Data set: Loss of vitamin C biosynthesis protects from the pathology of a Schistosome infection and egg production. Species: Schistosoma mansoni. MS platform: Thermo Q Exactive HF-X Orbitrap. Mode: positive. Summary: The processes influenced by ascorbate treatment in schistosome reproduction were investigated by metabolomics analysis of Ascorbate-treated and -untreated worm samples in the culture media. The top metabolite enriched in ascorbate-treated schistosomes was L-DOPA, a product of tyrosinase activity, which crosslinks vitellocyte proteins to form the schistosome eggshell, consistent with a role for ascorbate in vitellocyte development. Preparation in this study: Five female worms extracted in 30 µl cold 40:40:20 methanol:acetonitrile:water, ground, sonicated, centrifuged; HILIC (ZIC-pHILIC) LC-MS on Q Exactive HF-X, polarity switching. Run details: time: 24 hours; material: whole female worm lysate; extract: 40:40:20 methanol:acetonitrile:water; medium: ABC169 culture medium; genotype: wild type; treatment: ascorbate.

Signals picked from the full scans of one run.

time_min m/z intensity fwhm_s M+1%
1.23 732.552 2.3e7 11 44
1.23 788.614 1.5e7 11 50
1.23 212.200 5.9e6 11 -
1.23 255.158 5.4e6 7 -
1.23 142.122 3.8e6 9 -
1.23 302.159 3.7e6 12 -
1.23 718.573 2.7e6 12 -
1.23 155.106 2.6e6 14 -
1.25 216.122 1.2e7 8 12
1.25 706.536 5.2e6 9 -
1.25 186.112 5.2e6 7 -
1.25 216.101 3.6e6 9 -
1.25 864.646 3.5e6 14 -
1.25 814.630 3.5e6 11 -
1.25 166.126 3.3e6 9 -
1.27 701.558 1.8e7 6 39
1.27 288.289 1.8e7 10 21
1.27 156.138 1.2e7 5 -
1.27 122.096 9.5e6 5 -
1.27 128.106 7.0e6 3 -
1.27 755.604 4.8e6 7 48
1.27 476.305 4.7e6 6 -
1.27 783.634 4.7e6 7 38
1.27 174.148 4.6e6 6 -
1.27 164.143 3.7e6 8 -
1.27 244.154 3.5e6 9 -
1.27 781.620 3.5e6 6 56
1.27 225.426 3.3e6 15 -
1.27 146.117 3.0e6 7 -
1.27 745.592 2.9e6 12 -
1.27 86.096 2.8e6 8 -
1.27 217.154 2.8e6 3 -
1.29 166.086 6.5e8 11 6
1.29 258.278 4.4e7 5 11
1.29 216.195 2.7e7 5 15
1.29 140.107 2.7e7 6 7
1.29 230.247 2.0e7 5 7
1.29 508.375 1.2e7 6 26
1.29 572.369 9.9e6 6 39
1.29 480.343 9.9e6 5 -
1.29 184.073 8.7e6 12 -
1.29 344.227 8.3e6 3 -
1.29 432.279 7.5e6 6 -
1.29 388.253 7.0e6 5 -
1.29 570.354 6.2e6 5 -
1.29 578.417 5.6e6 6 48
1.29 436.354 5.1e6 5 -
1.29 170.117 4.9e6 6 -
1.29 729.588 4.9e6 7 48
1.29 675.543 4.6e6 6 50
1.29 568.338 4.6e6 5 -
1.29 203.139 4.4e6 3 -
1.29 165.031 4.3e6 5 -
1.29 576.401 3.8e6 5 46
1.29 608.463 3.5e6 5 -
1.29 245.185 3.4e6 6 -
1.29 580.432 3.2e6 5 -
1.29 186.148 3.1e6 9 -
1.29 108.081 3.1e6 3 -
1.29 673.526 3.0e6 8 -
1.29 399.357 2.8e6 5 -
1.29 721.585 2.6e6 5 -
1.31 496.339 2.8e8 6 21
1.31 524.370 2.3e8 5 23
1.31 522.354 6.0e7 6 27
1.31 138.055 4.2e7 11 5
1.31 550.385 3.5e7 5 38
1.31 160.042 3.3e7 5 -
1.31 207.112 2.7e7 15 9
1.31 335.105 2.5e7 5 10
1.31 176.070 2.0e7 5 -
1.31 544.338 1.8e7 5 22
1.31 438.296 1.6e7 5 17
1.31 548.369 1.5e7 5 29
1.31 520.338 1.3e7 3 18
1.31 302.195 1.0e7 7 -
1.31 172.133 9.4e6 5 -
1.31 482.359 7.7e6 5 35
1.31 552.402 7.7e6 5 -
1.31 466.328 7.0e6 6 27
1.31 510.354 6.8e6 6 22
1.31 126.091 6.6e6 5 -
1.31 111.116 6.1e6 6 -
1.31 546.354 5.6e6 6 38
1.31 494.322 4.6e6 5 -
1.31 158.117 4.2e6 6 -
1.31 195.122 4.0e6 3 -
1.31 510.391 4.0e6 3 -
1.31 464.312 3.5e6 5 34
1.31 231.169 3.3e6 3 -
1.31 114.091 3.3e6 12 -
1.31 309.126 2.8e6 3 -
1.31 229.154 2.7e6 5 -
1.31 506.358 2.7e6 5 -
1.31 114.037 2.6e6 5 -
1.31 240.232 2.6e6 3 -
1.32 341.304 2.3e7 5 -
1.32 583.322 2.3e7 5 -
1.32 482.323 1.2e7 5 24
1.32 208.154 2.9e6 5 -
